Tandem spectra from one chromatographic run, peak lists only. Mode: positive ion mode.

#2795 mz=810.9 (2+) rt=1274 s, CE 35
# moderate (5–30 %)
665.8 666.6 722.7 737.6 788.2 1065.5 1066.6 1164.6 1165.6 1221.7 1222.7
# major (> 30 %)
679.8 680.6 736.7

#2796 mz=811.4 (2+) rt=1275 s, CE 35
# moderate (5–30 %)
665.9 666.6 681.1 722.7 727.6 737.6 788.2 793.3 1065.6 1164.6 1165.7 1221.6
# major (> 30 %)
680.1 736.7

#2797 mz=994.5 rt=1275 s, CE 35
# minor (≤ 5 %)
393.4 714.5 864.6
# moderate (5–30 %)
408.5 409.6 570.5 718.6 849.6 850.6 863.5
# major (> 30 %)
716.5 717.5 848.5 862.6

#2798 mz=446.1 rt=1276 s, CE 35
# minor (≤ 5 %)
382.2 401.2 419.3 429.3
# moderate (5–30 %)
226.2 255.1 400.2 418.3 428.2
# major (> 30 %)
254.1

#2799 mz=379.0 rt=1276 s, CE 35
# moderate (5–30 %)
311.0 312.0
# major (> 30 %)
310.0

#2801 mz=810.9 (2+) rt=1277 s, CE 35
# moderate (5–30 %)
665.9 666.6 681.0 722.7 738.0 788.1 793.7 1065.5 1165.6 1221.7
# major (> 30 %)
680.1 736.4 737.1 1164.7

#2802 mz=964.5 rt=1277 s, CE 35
# minor (≤ 5 %)
424.4 760.5 761.6
# moderate (5–30 %)
860.5
# major (> 30 %)
920.5 921.5

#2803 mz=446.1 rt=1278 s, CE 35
# minor (≤ 5 %)
382.2 401.2 418.2 429.2
# moderate (5–30 %)
226.2 255.2 400.2 428.2
# major (> 30 %)
254.1

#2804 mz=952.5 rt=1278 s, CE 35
# minor (≤ 5 %)
748.4 749.6 849.6
# moderate (5–30 %)
848.5
# major (> 30 %)
908.6 909.6

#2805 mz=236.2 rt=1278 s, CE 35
# moderate (5–30 %)
87.2
# major (> 30 %)
86.1

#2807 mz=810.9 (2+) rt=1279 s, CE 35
# moderate (5–30 %)
666.2 681.0 722.4 723.1 737.6 788.2 793.7 1065.5 1164.6 1165.6 1221.6 1222.6
# major (> 30 %)
680.1 736.6

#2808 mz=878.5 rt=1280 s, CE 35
# minor (≤ 5 %)
376.4 392.4
# moderate (5–30 %)
378.3 390.5 409.4 570.5 718.6 731.9 734.5
# major (> 30 %)
408.4 716.5 717.5 732.6 733.5

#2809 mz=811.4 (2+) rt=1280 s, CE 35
# moderate (5–30 %)
666.2 681.1 722.5 723.2 727.7 737.5 788.1 793.6 1065.5 1164.7 1165.7 1221.8
# major (> 30 %)
680.1 736.6

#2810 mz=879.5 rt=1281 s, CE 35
# minor (≤ 5 %)
378.4 391.6 392.4 410.5
# moderate (5–30 %)
390.4 409.5 570.5 718.5 734.5
# major (> 30 %)
408.4 716.5 717.5 732.5 733.5

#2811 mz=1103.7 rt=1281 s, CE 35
# moderate (5–30 %)
339.2 485.4 486.4 607.4 647.3 667.3 892.3 1044.5 1045.5 1083.6 1084.7
# major (> 30 %)
665.4 666.3 1043.5

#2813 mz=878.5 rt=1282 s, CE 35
# minor (≤ 5 %)
376.4 392.4 410.4
# moderate (5–30 %)
378.3 390.5 409.5 570.6 718.6 734.6
# major (> 30 %)
408.4 716.5 717.5 732.5 733.5

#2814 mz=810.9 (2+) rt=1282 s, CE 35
# minor (≤ 5 %)
789.1
# moderate (5–30 %)
665.9 666.6 681.1 722.7 737.7 788.1 793.2 1065.5 1164.5 1165.6 1221.7
# major (> 30 %)
680.1 736.7

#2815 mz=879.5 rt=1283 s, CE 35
# minor (≤ 5 %)
378.5 392.4 410.5 571.6
# moderate (5–30 %)
390.4 409.4 570.5 718.6 734.5
# major (> 30 %)
408.4 716.5 717.5 732.5 733.5

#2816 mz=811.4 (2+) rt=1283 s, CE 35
# moderate (5–30 %)
665.9 666.7 681.1 722.6 737.6 788.2 789.1 1065.5 1164.6 1165.6 1166.7 1221.7
# major (> 30 %)
680.1 736.7

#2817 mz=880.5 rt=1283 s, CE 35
# minor (≤ 5 %)
376.4 378.4 410.4 719.7
# moderate (5–30 %)
390.4 409.4 570.6 718.6 734.5
# major (> 30 %)
408.4 716.5 717.5 732.5 733.5

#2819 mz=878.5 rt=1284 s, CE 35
# minor (≤ 5 %)
376.4 378.4 392.3 571.5
# moderate (5–30 %)
390.4 409.3 570.5 718.7 734.5
# major (> 30 %)
408.4 716.5 717.5 732.5 733.4

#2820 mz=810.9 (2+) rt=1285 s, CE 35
# moderate (5–30 %)
666.1 681.1 722.7 787.9 788.7 793.7 1065.6 1165.6 1221.6 1222.7
# major (> 30 %)
680.1 736.4 737.1 1164.6

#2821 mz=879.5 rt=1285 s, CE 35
# minor (≤ 5 %)
378.4 391.4 392.4 848.5
# moderate (5–30 %)
390.4 409.5 570.5 718.5 734.5
# major (> 30 %)
408.3 716.5 717.5 732.5 733.5

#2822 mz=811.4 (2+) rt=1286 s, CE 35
# moderate (5–30 %)
665.9 666.7 681.0 722.7 727.8 737.6 788.1 793.2 1065.6 1164.5 1165.6 1221.7
# major (> 30 %)
680.1 736.6

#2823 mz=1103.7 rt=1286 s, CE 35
# moderate (5–30 %)
485.4 486.3 607.3 647.3 648.4 667.4 892.5 1043.5 1044.5 1045.5 1083.6 1084.7
# major (> 30 %)
665.4 666.4

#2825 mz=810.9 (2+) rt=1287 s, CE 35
# moderate (5–30 %)
666.2 681.1 722.4 723.2 727.6 737.6 788.1 793.6 1065.6 1164.6 1165.6 1221.6
# major (> 30 %)
680.1 736.6

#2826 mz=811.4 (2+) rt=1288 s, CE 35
# minor (≤ 5 %)
728.6 1066.6
# moderate (5–30 %)
666.1 681.1 722.7 737.6 788.2 793.4 1065.5 1164.7 1165.7 1221.7
# major (> 30 %)
680.1 736.7

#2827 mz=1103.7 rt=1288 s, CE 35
# moderate (5–30 %)
485.3 486.4 647.3 648.4 667.5 891.7 892.6 893.5 1044.6 1083.6 1084.6
# major (> 30 %)
665.4 666.4 1043.5

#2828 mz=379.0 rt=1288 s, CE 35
# moderate (5–30 %)
311.0 312.0
# major (> 30 %)
310.0

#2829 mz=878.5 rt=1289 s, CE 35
# minor (≤ 5 %)
376.5 390.4 391.2 813.0 840.9
# moderate (5–30 %)
392.2 409.3 717.5 718.6 734.7
# major (> 30 %)
408.4 716.5 732.6 733.5

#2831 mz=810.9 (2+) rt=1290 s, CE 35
# moderate (5–30 %)
666.1 722.7 737.6 787.9 788.5 793.6 1065.5 1164.7 1165.6 1221.7 1222.7
# major (> 30 %)
679.9 680.6 736.6

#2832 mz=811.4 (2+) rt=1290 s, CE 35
# moderate (5–30 %)
665.9 666.6 681.2 722.7 727.8 737.6 788.2 793.6 1065.5 1164.6 1165.6 1221.6
# major (> 30 %)
680.1 736.6

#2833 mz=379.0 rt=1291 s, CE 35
# moderate (5–30 %)
311.1 312.1
# major (> 30 %)
310.1

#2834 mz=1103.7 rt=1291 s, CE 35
# moderate (5–30 %)
485.4 486.4 607.4 647.3 648.3 667.5 834.5 892.4 1044.5 1083.8 1084.8
# major (> 30 %)
665.3 666.3 1043.4

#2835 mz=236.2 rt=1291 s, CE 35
# moderate (5–30 %)
87.2
# major (> 30 %)
86.1

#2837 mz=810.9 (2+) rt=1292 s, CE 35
# moderate (5–30 %)
666.1 722.4 723.2 727.7 737.6 788.2 793.6 1065.6 1164.6 1165.6 1221.6
# major (> 30 %)
679.9 680.6 736.7

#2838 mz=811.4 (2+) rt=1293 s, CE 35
# moderate (5–30 %)
666.1 681.1 722.4 723.2 787.9 788.6 793.7 1065.6 1165.5 1221.7
# major (> 30 %)
680.1 736.4 737.1 1164.6

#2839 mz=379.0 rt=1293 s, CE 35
# moderate (5–30 %)
309.4 311.1
# major (> 30 %)
310.1 312.1

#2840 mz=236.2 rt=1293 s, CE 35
# minor (≤ 5 %)
87.2 192.1
# major (> 30 %)
86.1

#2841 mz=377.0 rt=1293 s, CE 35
# moderate (5–30 %)
309.1
# major (> 30 %)
308.0 310.0

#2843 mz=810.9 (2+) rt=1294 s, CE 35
# moderate (5–30 %)
665.8 666.7 681.1 722.4 723.1 737.6 788.2 1065.6 1164.6 1165.6 1221.6 1222.7
# major (> 30 %)
680.1 736.6

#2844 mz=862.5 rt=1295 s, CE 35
# minor (≤ 5 %)
376.3 570.5 714.5
# moderate (5–30 %)
408.4 409.4 718.6
# major (> 30 %)
716.4 717.5

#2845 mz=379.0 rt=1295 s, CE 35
# moderate (5–30 %)
311.1 312.0
# major (> 30 %)
310.0

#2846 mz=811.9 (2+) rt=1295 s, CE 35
# minor (≤ 5 %)
722.4
# moderate (5–30 %)
666.1 680.9 681.6 723.1 727.7 737.5 788.2 1065.5 1164.6 1165.7 1221.7
# major (> 30 %)
680.1 736.7

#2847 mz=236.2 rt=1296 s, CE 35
# moderate (5–30 %)
87.1
# major (> 30 %)
86.1

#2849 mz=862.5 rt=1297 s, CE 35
# minor (≤ 5 %)
390.4 392.4 570.4 714.5
# moderate (5–30 %)
408.5 409.5 718.5
# major (> 30 %)
716.5 717.5

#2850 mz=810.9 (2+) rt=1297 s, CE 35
# moderate (5–30 %)
665.9 666.8 681.1 722.6 737.6 788.2 793.6 1065.5 1164.6 1165.6 1221.5 1222.6
# major (> 30 %)
680.1 736.7

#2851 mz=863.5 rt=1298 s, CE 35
# minor (≤ 5 %)
390.4 570.5 719.5
# moderate (5–30 %)
408.4 409.4 718.5
# major (> 30 %)
716.5 717.5

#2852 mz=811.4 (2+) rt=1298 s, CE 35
# moderate (5–30 %)
665.8 666.6 680.9 722.5 728.1 737.6 788.3 793.1 1065.5 1164.7 1165.7 1221.6
# major (> 30 %)
680.1 736.6

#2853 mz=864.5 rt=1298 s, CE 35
# minor (≤ 5 %)
390.5 409.4 570.5 719.5
# moderate (5–30 %)
408.4 718.5
# major (> 30 %)
716.5 717.5

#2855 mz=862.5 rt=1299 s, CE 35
# minor (≤ 5 %)
390.4 409.4 570.4
# moderate (5–30 %)
408.4 718.6
# major (> 30 %)
716.5 717.5

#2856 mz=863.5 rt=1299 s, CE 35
# minor (≤ 5 %)
390.4 570.5 571.5 719.6
# moderate (5–30 %)
408.3 409.4 718.5
# major (> 30 %)
716.5 717.5

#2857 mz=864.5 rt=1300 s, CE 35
# minor (≤ 5 %)
390.4 570.5
# moderate (5–30 %)
408.4 409.4 718.6
# major (> 30 %)
716.5 717.6

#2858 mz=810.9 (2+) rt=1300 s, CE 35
# moderate (5–30 %)
665.8 666.6 681.1 722.7 737.6 788.1 789.2 1065.5 1066.5 1164.6 1165.6 1221.7
# major (> 30 %)
680.1 736.7

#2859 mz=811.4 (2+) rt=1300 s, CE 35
# moderate (5–30 %)
666.2 681.0 722.7 727.8 737.7 787.9 788.6 793.7 1065.6 1164.6 1165.7 1221.7
# major (> 30 %)
680.1 736.7

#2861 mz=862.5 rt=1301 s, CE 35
# minor (≤ 5 %)
390.4 570.5 571.6
# moderate (5–30 %)
408.3 409.4 718.5
# major (> 30 %)
716.5 717.5

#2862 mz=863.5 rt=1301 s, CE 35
# minor (≤ 5 %)
390.5
# moderate (5–30 %)
408.4 409.4 570.5 718.5
# major (> 30 %)
716.5 717.5

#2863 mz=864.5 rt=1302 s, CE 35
# minor (≤ 5 %)
390.4 409.4 570.5 571.5 719.5
# moderate (5–30 %)
408.4 718.5
# major (> 30 %)
716.5 717.5

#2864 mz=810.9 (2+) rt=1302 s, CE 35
# moderate (5–30 %)
665.9 666.6 681.2 722.7 727.7 737.6 787.9 788.7 1065.6 1164.5 1165.6 1221.6
# major (> 30 %)
680.1 736.6

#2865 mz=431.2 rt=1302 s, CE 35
# moderate (5–30 %)
128.7 334.2 350.7 365.5 393.3 395.3 411.4 412.3 413.3 420.3
# major (> 30 %)
348.2 381.1 414.5 421.5

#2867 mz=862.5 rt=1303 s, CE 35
# minor (≤ 5 %)
390.4 409.5
# moderate (5–30 %)
408.4 570.5 718.5
# major (> 30 %)
716.6 717.5

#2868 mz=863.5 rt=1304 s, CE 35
# minor (≤ 5 %)
390.3 570.4
# moderate (5–30 %)
408.4 409.4 718.5
# major (> 30 %)
716.5 717.5

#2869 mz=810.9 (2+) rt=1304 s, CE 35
# moderate (5–30 %)
666.2 680.6 722.4 723.1 737.6 788.2 793.6 1065.5 1164.6 1165.5 1221.6 1222.6
# major (> 30 %)
679.8 736.6

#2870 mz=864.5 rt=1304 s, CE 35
# minor (≤ 5 %)
376.3 390.5 570.5
# moderate (5–30 %)
408.4 409.4 718.5
# major (> 30 %)
716.6 717.5

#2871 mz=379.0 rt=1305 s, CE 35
# moderate (5–30 %)
311.0 312.0
# major (> 30 %)
310.0

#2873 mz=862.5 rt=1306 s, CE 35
# minor (≤ 5 %)
390.3
# moderate (5–30 %)
408.4 409.4 570.6 718.5
# major (> 30 %)
716.5 717.5

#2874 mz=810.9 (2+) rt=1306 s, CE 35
# moderate (5–30 %)
665.9 666.9 722.4 723.2 737.5 788.2 1065.5 1164.6 1165.6 1221.6 1222.7
# major (> 30 %)
679.8 680.5 736.6

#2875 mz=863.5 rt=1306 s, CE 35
# minor (≤ 5 %)
376.3 390.4 570.4 571.5
# moderate (5–30 %)
408.4 409.3 718.5
# major (> 30 %)
716.5 717.5

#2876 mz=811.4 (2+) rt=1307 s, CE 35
# moderate (5–30 %)
665.8 666.6 681.0 722.5 723.1 737.6 787.9 788.6 793.2 1065.6 1164.6 1165.6
# major (> 30 %)
680.1 736.6

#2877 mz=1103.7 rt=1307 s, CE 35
# moderate (5–30 %)
485.4 486.4 607.3 647.3 648.4 891.7 892.6 1044.5 1045.7 1083.7 1084.7
# major (> 30 %)
665.3 666.4 1043.4

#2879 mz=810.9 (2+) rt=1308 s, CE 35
# moderate (5–30 %)
666.1 722.6 737.5 788.2 793.2 994.6 1065.5 1164.6 1165.6 1221.7 1222.7
# major (> 30 %)
679.8 680.5 736.6

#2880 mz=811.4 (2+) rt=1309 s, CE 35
# minor (≤ 5 %)
1066.5
# moderate (5–30 %)
666.1 681.1 722.6 737.6 788.2 793.4 1065.6 1164.6 1165.6 1221.6 1222.7
# major (> 30 %)
680.1 736.7

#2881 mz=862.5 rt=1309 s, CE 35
# minor (≤ 5 %)
390.6 392.5 570.5 571.4
# moderate (5–30 %)
408.4 409.5 718.5
# major (> 30 %)
716.5 717.6

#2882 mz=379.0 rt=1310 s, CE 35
# moderate (5–30 %)
311.1 312.0
# major (> 30 %)
310.0

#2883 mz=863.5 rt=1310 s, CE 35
# minor (≤ 5 %)
845.9
# moderate (5–30 %)
408.5 409.5 570.4 718.5
# major (> 30 %)
716.5 717.5

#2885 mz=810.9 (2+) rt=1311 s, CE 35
# moderate (5–30 %)
665.9 666.6 681.1 722.7 727.7 787.9 788.6 1065.6 1165.6 1221.6
# major (> 30 %)
680.1 736.4 737.1 1164.6

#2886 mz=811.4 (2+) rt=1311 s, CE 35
# minor (≤ 5 %)
793.3 1222.6
# moderate (5–30 %)
666.1 681.0 722.6 737.6 788.2 1065.6 1066.6 1164.7 1165.7 1221.6
# major (> 30 %)
680.1 736.7

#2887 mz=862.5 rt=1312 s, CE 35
# minor (≤ 5 %)
409.4 570.4 571.5 809.7 844.0
# moderate (5–30 %)
390.5 408.3 718.7
# major (> 30 %)
716.5 717.5

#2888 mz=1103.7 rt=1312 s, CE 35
# moderate (5–30 %)
485.3 486.3 607.4 647.4 648.5 667.5 892.5 893.5 1044.5 1083.7 1084.7
# major (> 30 %)
665.4 666.4 1043.5

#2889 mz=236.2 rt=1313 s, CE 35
# moderate (5–30 %)
87.1
# major (> 30 %)
86.1

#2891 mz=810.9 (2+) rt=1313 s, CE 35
# moderate (5–30 %)
666.2 722.7 728.0 737.6 787.9 788.6 793.0 1065.6 1164.6 1165.7 1221.6
# major (> 30 %)
679.8 680.6 736.6

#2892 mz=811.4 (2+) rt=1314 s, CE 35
# moderate (5–30 %)
665.8 666.6 681.0 788.1 793.2 1065.6 1164.6 1165.6 1221.7 1222.7
# major (> 30 %)
680.1 722.6 736.4 737.2

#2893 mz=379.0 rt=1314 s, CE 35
# moderate (5–30 %)
311.0 312.0
# major (> 30 %)
310.0

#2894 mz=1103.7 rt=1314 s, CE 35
# moderate (5–30 %)
485.2 486.3 607.3 608.4 647.3 834.4 892.4 893.4 1043.5 1044.5 1083.7 1085.8
# major (> 30 %)
665.4 666.4

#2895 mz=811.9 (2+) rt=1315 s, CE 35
# moderate (5–30 %)
666.1 681.2 722.7 788.1 789.1 793.3 1065.5 1164.6 1165.7 1221.6 1222.7
# major (> 30 %)
680.1 736.6 737.6

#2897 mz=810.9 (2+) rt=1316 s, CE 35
# moderate (5–30 %)
666.2 681.0 722.7 727.9 788.6 793.2 1065.6 1164.5 1165.6 1221.6 1222.7
# major (> 30 %)
680.1 736.4 737.2

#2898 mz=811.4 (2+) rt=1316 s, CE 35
# moderate (5–30 %)
666.1 681.1 722.7 738.1 787.9 788.6 793.3 1065.6 1164.6 1165.6 1221.7
# major (> 30 %)
680.1 736.4 737.1

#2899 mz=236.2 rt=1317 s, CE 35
# minor (≤ 5 %)
192.1
# moderate (5–30 %)
87.1
# major (> 30 %)
86.1

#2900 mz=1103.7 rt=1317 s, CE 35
# moderate (5–30 %)
485.4 486.3 504.3 607.3 647.4 667.5 859.4 892.5 1044.5 1083.6 1084.6
# major (> 30 %)
665.3 666.4 1043.5

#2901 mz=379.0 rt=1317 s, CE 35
# moderate (5–30 %)
311.1 312.0
# major (> 30 %)
310.0

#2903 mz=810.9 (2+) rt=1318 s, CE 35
# moderate (5–30 %)
666.1 722.5 723.1 788.1 793.3 1065.5 1165.6 1221.7 1222.7
# major (> 30 %)
679.8 680.5 736.4 737.1 1164.6

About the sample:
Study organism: Solanum melongena
MS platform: LTQ-FT (Thermo Fisher Scientific)
Sample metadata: cultivar: Senryounigou; tissue: fruit; organism: Solanum melongena
Study: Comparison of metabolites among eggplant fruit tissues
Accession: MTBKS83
